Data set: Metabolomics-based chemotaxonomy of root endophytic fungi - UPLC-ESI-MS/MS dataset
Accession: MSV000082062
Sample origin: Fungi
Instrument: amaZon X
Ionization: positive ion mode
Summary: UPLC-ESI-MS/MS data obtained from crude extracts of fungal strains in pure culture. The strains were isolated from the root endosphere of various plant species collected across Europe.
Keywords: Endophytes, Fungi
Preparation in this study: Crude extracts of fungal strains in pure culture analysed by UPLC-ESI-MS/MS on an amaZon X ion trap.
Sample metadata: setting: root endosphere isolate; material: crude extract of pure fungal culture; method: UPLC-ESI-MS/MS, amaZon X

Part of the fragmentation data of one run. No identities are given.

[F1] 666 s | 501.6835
major, 30-100%: 403.3087 421.3009 445.2110
moderate, 5-30%: 225.1429 267.1467 277.1908 307.1857 309.2224 347.2823 351.1688 363.1201 375.1414 377.1716 404.3752 419.2850 420.3284 422.2819 485.1954

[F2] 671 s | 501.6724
major, 30-100%: 403.3161 421.3297
moderate, 5-30%: 225.1378 265.1773 267.1815 277.1976 307.2432 309.2441 363.1530 375.1412 377.1400 404.3309 405.2432 419.1935 422.3433 431.2046 445.1899 485.1341

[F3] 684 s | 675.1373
major, 30-100%: 247.0687 303.3057 428.2984 513.3572 515.2914 656.3128 657.3598 658.3489
moderate, 5-30%: 304.2875 359.2939 402.2055 429.3682 430.3361 495.3822 497.3971 520.3965 628.3922 630.3680

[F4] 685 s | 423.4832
major, 30-100%: 405.3438
moderate, 5-30%: 145.1417 159.0626 173.0473 215.1242 227.2578 229.2006 267.2277 281.2458 283.1467 285.2302 297.1938 338.2171 339.2553 367.2728 390.3360 391.3594 406.3822

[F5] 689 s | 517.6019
major, 30-100%: 401.2953 419.2839 437.3360
moderate, 5-30%: 267.1508 275.1559 309.2983 321.2107 339.0565 363.1968 375.3295 379.1059 391.1008 393.1339 420.2877 433.1951 438.3558 447.2266 461.1899

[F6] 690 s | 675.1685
major, 30-100%: 247.1076 303.2281 359.3100 377.3210 403.3399 428.2462 513.2668 515.4111 630.3671 656.3137 657.3216 658.3772
moderate, 5-30%: 298.1062 304.2906 385.3929 430.3596 495.3393 520.3763

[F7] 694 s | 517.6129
major, 30-100%: 379.1055 401.3280 419.2513 437.3029 438.3537 461.1642
moderate, 5-30%: 275.0778 309.2400 319.2732 339.0905 363.2545 367.1517 375.3326 391.0757 393.1312 420.2326 433.1700 447.2069

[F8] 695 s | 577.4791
major, 30-100%: 517.2272
moderate, 5-30%: 401.3142 419.2926 518.2087
minor, 0-5%: 393.2335

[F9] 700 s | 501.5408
major, 30-100%: 375.1248 403.2975 404.3549 421.3197 445.2265
moderate, 5-30%: 225.1318 251.1851 267.1790 277.2556 307.2154 309.2709 323.0983 347.2938 363.1146 377.1563 405.2517 422.3146 485.2153

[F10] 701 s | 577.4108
major, 30-100%: 517.2386 518.2322
moderate, 5-30%: 401.3254 419.3022
minor, 0-5%: 393.1878 420.3019

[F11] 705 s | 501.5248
major, 30-100%: 307.1860 363.1091 375.1365 403.2816 421.3279 445.1956
moderate, 5-30%: 225.1792 265.1978 267.1934 277.1960 309.2418 333.2247 347.2393 377.1537 387.2907 404.2474 422.2623 485.2405

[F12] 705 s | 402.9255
major, 30-100%: 237.1427 251.1502 277.1653 307.1953 319.2008 333.1914 360.2848 387.2780 388.2929
moderate, 5-30%: 209.0805 235.1269 262.1073 263.1561 265.2502 275.1406 278.2063 291.2059 308.2756

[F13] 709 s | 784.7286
major, 30-100%: 244.1051 262.0872
moderate, 5-30%: 234.0631 245.0846 263.1530 362.1595 523.1976 524.2505 541.1579 542.0817
minor, 0-5%: 280.0532 623.2205 656.3038

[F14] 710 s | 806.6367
major, 30-100%: 384.1381 545.2010 645.2422 646.2460
moderate, 5-30%: 266.1192 284.1072 385.1735 546.1622
minor, 0-5%: 402.2075 647.2327

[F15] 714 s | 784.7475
major, 30-100%: 244.1013 262.1174
moderate, 5-30%: 234.1479 245.1254 263.0691 362.1736 495.0896 523.2081 524.2018 541.0787 623.2020 756.3240
minor, 0-5%: 280.0992 540.8378 624.1918 766.3511

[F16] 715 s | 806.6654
major, 30-100%: 384.1539 385.1469 545.1995 645.2624
moderate, 5-30%: 266.1012 284.0584 402.1981 546.2443 646.2260 647.2484 724.5542
minor, 0-5%: 267.0532

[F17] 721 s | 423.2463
major, 30-100%: 209.1167 249.1359 261.1840 267.1793 279.1907 285.1930 295.2566 297.1543 299.1870 309.2411 313.2026 325.1885 339.2295 367.2270 381.2082 387.2465 405.2725 406.2870

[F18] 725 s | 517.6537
major, 30-100%: 379.1138 401.3176 419.3011 437.3183 438.3272
moderate, 5-30%: 267.2658 275.1302 293.2025 309.2484 339.0718 391.1114 393.1758 402.3591 420.2289 421.1610 439.3166 447.1850 461.1823

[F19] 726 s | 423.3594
major, 30-100%: 245.1223 261.1257 267.1667 279.1544 285.1482 295.1639 297.1125 299.1738 367.2471 387.2249 391.2520 403.3859 404.3405 405.2002
moderate, 5-30%: 197.0659 281.1785 309.3579 406.2532

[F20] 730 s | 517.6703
major, 30-100%: 419.2738 437.3123
moderate, 5-30%: 275.1567 281.2241 299.1461 309.2487 339.0809 363.2185 375.2960 379.0916 391.1226 393.1421 401.2950 402.3376 420.3061 433.1444 438.3065 461.1607

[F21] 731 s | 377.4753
major, 30-100%: 251.1453 293.1901
moderate, 5-30%: 157.1206 183.1030 197.0975 199.1400 209.1001 211.1568 213.1632 225.1385 237.1255 252.1475 253.1965 279.1818 283.1973 294.2005 297.1675 307.2077

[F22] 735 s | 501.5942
major, 30-100%: 277.1593 307.1971 375.0898 403.3094 421.3353 445.1659
moderate, 5-30%: 267.1675 309.1804 323.1002 351.1061 363.1127 377.1141 391.1520 404.3018 417.2311 422.2578 431.1862 446.2193

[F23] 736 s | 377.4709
major, 30-100%: 251.1239 253.1084 279.2125 293.1830 297.1691
moderate, 5-30%: 157.0767 183.0604 185.1200 209.1540 211.1044 249.1233 252.1838 269.1874 281.1987 283.2011 294.2437 298.2219 307.1834

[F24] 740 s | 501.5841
major, 30-100%: 307.2181 403.3342 421.3513 445.2336
moderate, 5-30%: 209.1002 225.1740 267.2151 277.1553 309.2458 323.0617 363.1132 375.1410 377.1727 404.3343 405.2421 417.1843 422.3157 431.1808

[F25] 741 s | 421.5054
major, 30-100%: 403.3047 404.2832
moderate, 5-30%: 191.0826 267.1785 279.2227 281.2124 307.1500 309.2042 323.2639 365.2654 405.3179
minor, 0-5%: 265.2035 297.1833 321.2111

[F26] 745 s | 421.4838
major, 30-100%: 403.3029
moderate, 5-30%: 265.1801 267.1448 279.2088 281.1932 297.1604 307.2615 323.2101 365.2536 366.2912 404.2684 405.2753
minor, 0-5%: 268.1265 293.1742

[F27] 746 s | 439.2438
major, 30-100%: 421.3134 422.3325
moderate, 5-30%: 229.1710 267.1714 285.2248 299.2432 313.2003 323.2072 381.3143 403.3505 411.3163 419.3081 420.3333
minor, 0-5%: 185.0972 281.1571 295.1384 307.2399 349.1642

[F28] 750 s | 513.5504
major, 30-100%: 435.3103 495.2797
moderate, 5-30%: 311.1953 312.2108 339.2334 365.2218 417.2664 436.3257 453.3324 477.3195 496.2803

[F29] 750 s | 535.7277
major, 30-100%: 285.1069 393.3220 394.3021 437.1964 438.2912 457.1852 475.1352 476.3770 477.2674 495.7408 515.0842
moderate, 5-30%: 257.2092 281.2406 306.0843 362.0219 415.2406 454.2985 475.2986

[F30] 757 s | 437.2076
major, 30-100%: 267.2070 275.1765 299.1644 307.2291 311.1897 313.1925 327.2094 339.1689 367.2162 381.2757 401.2871 419.3152
moderate, 5-30%: 263.1581 281.2005 293.1854 309.2323 321.2015 420.3084

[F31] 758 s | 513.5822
major, 30-100%: 435.2967 453.2743 495.2773
moderate, 5-30%: 213.1366 283.1717 307.1456 311.1806 325.1903 365.2608 417.2937 418.3289 436.3153 452.2967 454.3431 477.2930 494.3057 496.3356
minor, 0-5%: 339.1711

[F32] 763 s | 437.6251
major, 30-100%: 259.1300 267.1495 299.1958 307.2750 309.1385 313.1754 339.2094 381.3087 382.2784 401.2582 419.2906
moderate, 5-30%: 223.1145 264.1138 287.2181 311.1909 335.1992 341.1393 367.1538

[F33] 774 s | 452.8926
major, 30-100%: 312.3516
moderate, 5-30%: 172.2230 184.2358 310.3474 313.3864

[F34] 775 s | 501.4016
major, 30-100%: 307.2567 403.2619 404.2758 421.3076 445.1889
moderate, 5-30%: 265.1496 267.0997 277.1638 297.1430 309.1763 323.1081 347.1902 363.0864 377.1590 391.1757 422.2869 431.1721 446.1927

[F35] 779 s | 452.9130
major, 30-100%: 312.3844
moderate, 5-30%: 172.2018 184.2017 309.1413 325.1514 411.1777 425.3426 435.3073
minor, 0-5%: 413.2727

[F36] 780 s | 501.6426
major, 30-100%: 307.1992 363.1830 403.2829 404.2790 421.3179 445.2039
moderate, 5-30%: 225.1026 265.2357 267.2140 277.1664 279.2357 309.1859 323.1114 333.2449 364.1054 377.1124 422.3124 431.1404

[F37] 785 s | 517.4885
major, 30-100%: 325.2539 419.3015 437.3097
moderate, 5-30%: 283.1932 326.2271 327.2151 363.2786 379.0912 391.1027 393.1428 401.3189 407.1339 420.2936 421.2929 433.1515 438.3188 439.3289 461.1894

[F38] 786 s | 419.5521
major, 30-100%: 293.1515 321.1671 401.2980 402.3066
moderate, 5-30%: 267.1529 281.1807 294.1536 295.1384 307.1851 309.1397 322.2321 323.2205 335.1785 337.1846 349.1954 363.2008 375.2711 377.1975

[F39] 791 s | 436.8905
major, 30-100%: 211.1618 257.0734 267.1929 297.1362 299.1025 307.1385 309.1230 311.2049 325.1584 335.2126 337.2077 379.2163 381.2230 417.2908 418.2919 419.2772
moderate, 5-30%: 321.2776 375.2917

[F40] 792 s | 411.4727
major, 30-100%: 393.2662
moderate, 5-30%: 173.0595 191.0853 213.1025 215.0921 267.1446 281.2358 323.2067 394.2573
minor, 0-5%: 175.1197

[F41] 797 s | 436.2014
major, 30-100%: 259.1077 267.2306 299.1664 307.1689 313.1531 381.2488 401.2459 417.2837 419.2503
moderate, 5-30%: 197.1182 275.1953 281.2348 293.1799 309.1483 311.1601 325.1809 327.2103 335.2304

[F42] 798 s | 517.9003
major, 30-100%: 393.1476 419.2762 437.3201 461.1997
moderate, 5-30%: 267.2166 281.1324 309.2763 311.2393 339.0231 363.2460 379.1325 381.2031 391.1380 401.2958 407.1432 421.1851 438.2713 447.1567

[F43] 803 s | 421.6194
major, 30-100%: 403.3082
moderate, 5-30%: 225.1495 251.1192 265.1794 267.2057 268.1529 277.1884 281.2200 283.1577 295.1973 297.1728 307.2155 309.1951 311.1428 347.1543 351.2142 365.2890 404.3220

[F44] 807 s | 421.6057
major, 30-100%: 403.3391
moderate, 5-30%: 185.1424 199.1080 251.1564 265.1349 267.2629 269.1760 277.1636 295.1760 297.1698 307.2162 308.2000 309.2556 310.1750 335.2249 351.2192 365.2847 404.3357

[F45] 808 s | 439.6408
major, 30-100%: 313.1733 341.2203 421.3300
moderate, 5-30%: 269.2097 295.1651 301.2525 309.2072 311.2101 314.1616 323.1731 327.1925 328.1978 342.1976 355.2926 403.2934 404.3577 422.3348
minor, 0-5%: 339.2737

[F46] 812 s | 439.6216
major, 30-100%: 313.1671 327.2195 341.2043 421.3262
moderate, 5-30%: 269.2158 295.2067 301.2354 309.2319 310.2963 311.3060 312.2587 314.1785 328.2283 403.3386 404.3167 420.3403 422.2921 423.3401

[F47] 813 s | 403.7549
major, 30-100%: 195.1105 251.1502 277.1760 347.2286
moderate, 5-30%: 209.1581 252.1445 253.1596 267.1734 279.2225 291.1891 293.1937 295.2660 305.2176 307.2104 319.2206 321.2820 333.2653 361.2617

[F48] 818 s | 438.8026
major, 30-100%: 283.2046 313.1806 325.2346 327.2119 419.3356 420.3266 421.3035
moderate, 5-30%: 275.1579 284.2607 285.2719 309.2470 311.2365 326.2266 328.2487 339.3321 341.2790 403.3095 422.3465

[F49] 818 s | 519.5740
major, 30-100%: 311.2703 393.1455 403.3222 407.1309 421.2787 439.3074
moderate, 5-30%: 295.1378 309.1841 312.2829 313.2950 365.2412 367.1280 381.1411 394.1270 404.3650 408.1553 422.2482 440.3346

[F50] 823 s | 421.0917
major, 30-100%: 403.3188 404.3199
moderate, 5-30%: 225.1658 251.2094 265.1729 269.1748 270.1875 277.1666 279.2058 293.1703 295.1888 307.2705 309.2173 321.2174 323.2053 351.2578 365.2604 377.3348

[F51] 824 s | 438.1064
major, 30-100%: 313.1917 327.2192 341.1805 419.3275 421.3324
moderate, 5-30%: 269.1796 275.1565 295.1415 309.2357 311.2522 325.2376 339.1823 349.2398 355.2303 381.2777 401.2883 403.2976 420.3067

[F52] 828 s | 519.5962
major, 30-100%: 311.2944 393.1501 403.2949 407.1183 421.2848 439.3551
moderate, 5-30%: 269.2014 295.1978 309.2469 323.2540 365.2661 367.1119 377.3204 394.1271 395.1726 409.1723 422.2860 440.3998

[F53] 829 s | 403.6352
major, 30-100%: 195.0897 251.1581 253.1491 277.1895
moderate, 5-30%: 183.1038 196.1021 209.0910 252.1291 267.1060 278.1731 279.2022 305.1920 307.2271 319.1996 321.2538 333.1923 347.2395 361.2570

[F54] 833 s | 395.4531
major, 30-100%: 251.1466 269.2001 293.2038 311.2055 377.2942
moderate, 5-30%: 185.1073 227.1352 241.1992 253.2006 271.1703 283.2690 294.2689 307.2269 312.2333 313.1951 325.2374 335.2688 378.3102

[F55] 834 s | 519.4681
major, 30-100%: 311.2215 393.1752 403.3380 407.1138 421.2705 439.3214
moderate, 5-30%: 269.1689 295.1956 309.2453 312.2591 323.2180 377.3081 381.1704 394.1548 395.1327 404.3006 422.2221 440.3429

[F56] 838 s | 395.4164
major, 30-100%: 269.1284 293.1806 311.2012 377.2974
moderate, 5-30%: 223.1483 227.1701 241.1831 251.1588 253.1631 271.1682 283.1535 307.2025 312.1926 313.1539 314.1721 325.2682 335.2101 378.2910

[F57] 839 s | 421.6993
major, 30-100%: 403.3027
moderate, 5-30%: 169.1061 251.1633 269.1927 277.1215 279.2351 283.1954 295.1982 297.1708 307.3072 309.2032 321.2369 323.2434 333.2300 365.2296 377.2332 404.3113 405.3198

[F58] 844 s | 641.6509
major, 30-100%: 521.3240
moderate, 5-30%: 522.3354 581.2390

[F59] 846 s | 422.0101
major, 30-100%: 269.2037 297.2047 309.2403 311.2531 325.2364 405.3073
moderate, 5-30%: 253.1630 267.1853 279.2151 285.2073 293.2029 295.1880 307.2157 313.2658 321.2424 335.2742 403.3316 404.3269

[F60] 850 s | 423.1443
major, 30-100%: 297.1521 307.2296 309.2245 311.2546 325.1896 403.3302 405.3143
moderate, 5-30%: 183.1897 267.1979 269.2089 298.1707 308.2453 310.2126 312.2838 321.2340 365.2436 404.3541 406.3347

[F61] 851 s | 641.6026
major, 30-100%: 521.3213
moderate, 5-30%: 283.2956 522.3221 523.3403 581.2042

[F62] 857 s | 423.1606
major, 30-100%: 297.1889 309.2351 311.2527 403.3141 405.3428
moderate, 5-30%: 253.2232 267.1701 269.1380 283.2255 295.2311 298.2281 307.2180 310.2948 313.2132 321.2119 325.2351 404.3028 406.2998

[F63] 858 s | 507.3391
major, 30-100%: 296.3237 299.1519 349.1230 445.2787 489.2405 490.2201
moderate, 5-30%: 284.3276 313.2361 350.0794 379.1573 381.1409 407.2563 436.3260 460.2797 461.1548 462.2068 491.3788 505.2473

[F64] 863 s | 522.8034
major, 30-100%: 270.3192 298.3323
moderate, 5-30%: 268.2992 271.3047 296.3162 299.3224 395.1024 461.2437

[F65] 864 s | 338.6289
major, 30-100%: 303.2996 321.2855 322.2844
moderate, 5-30%: 123.1385 135.1344 149.1112 163.1316 177.1571 184.1479 191.2368 205.2244 219.1653 233.1907 247.2225 254.2657 268.2751 282.2868 304.2595

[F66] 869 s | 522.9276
major, 30-100%: 270.3049 296.2904 298.3540 463.3086
moderate, 5-30%: 254.9978 271.3346 283.1189 297.2195 299.3401 395.1099 403.3389 405.2645 409.1416 461.2972 465.3314 477.3552 503.3215 505.2782

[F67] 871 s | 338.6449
major, 30-100%: 303.2762 321.3055
moderate, 5-30%: 121.0822 135.0027 149.0940 163.0446 167.1399 177.2182 191.2149 207.1652 240.1034 254.1922 268.2361 279.1469 296.3360 304.2598 319.1829 322.3484

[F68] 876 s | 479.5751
major, 30-100%: 197.0876
moderate, 5-30%: 198.0100 265.2215 283.0215 298.2811 329.2291 353.1718 394.2411 419.3349 422.3866 430.4909 437.3363 439.2440 456.9720 461.4690
minor, 0-5%: 237.1781 421.1403 462.1463

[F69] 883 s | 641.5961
major, 30-100%: 521.3132 522.2933
moderate, 5-30%: 523.2927 581.2368 623.4373
minor, 0-5%: 582.2019

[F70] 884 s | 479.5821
major, 30-100%: 197.0953 350.2900 419.4192
moderate, 5-30%: 239.0163 265.2635 335.1286 349.0714 351.2352 415.4326 422.4777 423.2745 424.1547 433.0186 435.1806 451.2941 461.4007 462.3615 463.2568

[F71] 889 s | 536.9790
major, 30-100%: 467.3417 468.3859
moderate, 5-30%: 255.1301 469.3832 491.3295
minor, 0-5%: 256.0877

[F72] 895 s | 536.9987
major, 30-100%: 467.3680 468.3388
moderate, 5-30%: 255.1495 469.3139

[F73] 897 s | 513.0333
major, 30-100%: 325.3512 511.2191
moderate, 5-30%: 255.1025 324.2834 327.1049 397.3231 477.3483 493.3097 495.2625
minor, 0-5%: 256.1708 283.2737 326.3134 369.3891 453.2493

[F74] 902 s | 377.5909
major, 30-100%: 157.1181 159.0956 171.1141 197.1280 253.1620
moderate, 5-30%: 129.0999 131.1089 142.0819 155.0649 160.1137 172.1134 183.0785 185.1372 199.1396 211.0757 251.1171 254.1648 293.1669
